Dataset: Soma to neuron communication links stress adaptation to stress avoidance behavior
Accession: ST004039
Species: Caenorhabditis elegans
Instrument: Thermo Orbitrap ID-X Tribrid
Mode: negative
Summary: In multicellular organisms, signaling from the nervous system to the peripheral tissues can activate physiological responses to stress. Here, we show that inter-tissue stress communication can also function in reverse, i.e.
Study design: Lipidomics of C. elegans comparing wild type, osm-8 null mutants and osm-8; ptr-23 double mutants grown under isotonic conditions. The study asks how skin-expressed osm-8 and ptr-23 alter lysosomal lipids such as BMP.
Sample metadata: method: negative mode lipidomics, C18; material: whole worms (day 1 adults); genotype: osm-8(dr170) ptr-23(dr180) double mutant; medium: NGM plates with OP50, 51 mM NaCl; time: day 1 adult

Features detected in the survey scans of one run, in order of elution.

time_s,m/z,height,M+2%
945,791.555,1.3e5,-
945,838.306,1.0e5,-
945,800.360,9.8e4,-
945,1482.122,6.3e4,-
946,718.539,3.5e5,-
946,656.584,3.5e5,-
946,651.520,1.9e5,-
946,477.392,1.4e5,-
946,819.660,1.3e5,-
946,325.275,6.6e4,-
946,325.311,6.4e4,-
946,427.343,5.0e4,-
946,301.093,4.9e4,-
948,830.590,8.8e4,-
948,331.213,6.0e4,-
948,420.232,5.9e4,-
948,533.333,5.6e4,-
948,593.318,4.7e4,-
948,459.187,4.5e4,-
948,357.119,4.4e4,-
949,1490.116,3.1e5,-
949,311.186,1.4e5,-
949,778.575,1.3e5,-
949,1444.111,1.2e5,-
949,630.523,1.1e5,-
949,369.155,7.6e4,-
949,639.520,7.0e4,-
949,807.550,6.8e4,-
949,463.328,6.7e4,-
949,535.312,6.7e4,-
949,432.953,4.9e4,-
949,267.160,4.7e4,-
949,367.176,4.5e4,-
949,455.374,4.5e4,-
951,796.546,3.0e5,-
951,1462.114,1.4e5,-
951,531.317,9.2e4,-
951,441.213,7.4e4,-
951,591.338,7.1e4,-
951,404.200,6.1e4,-
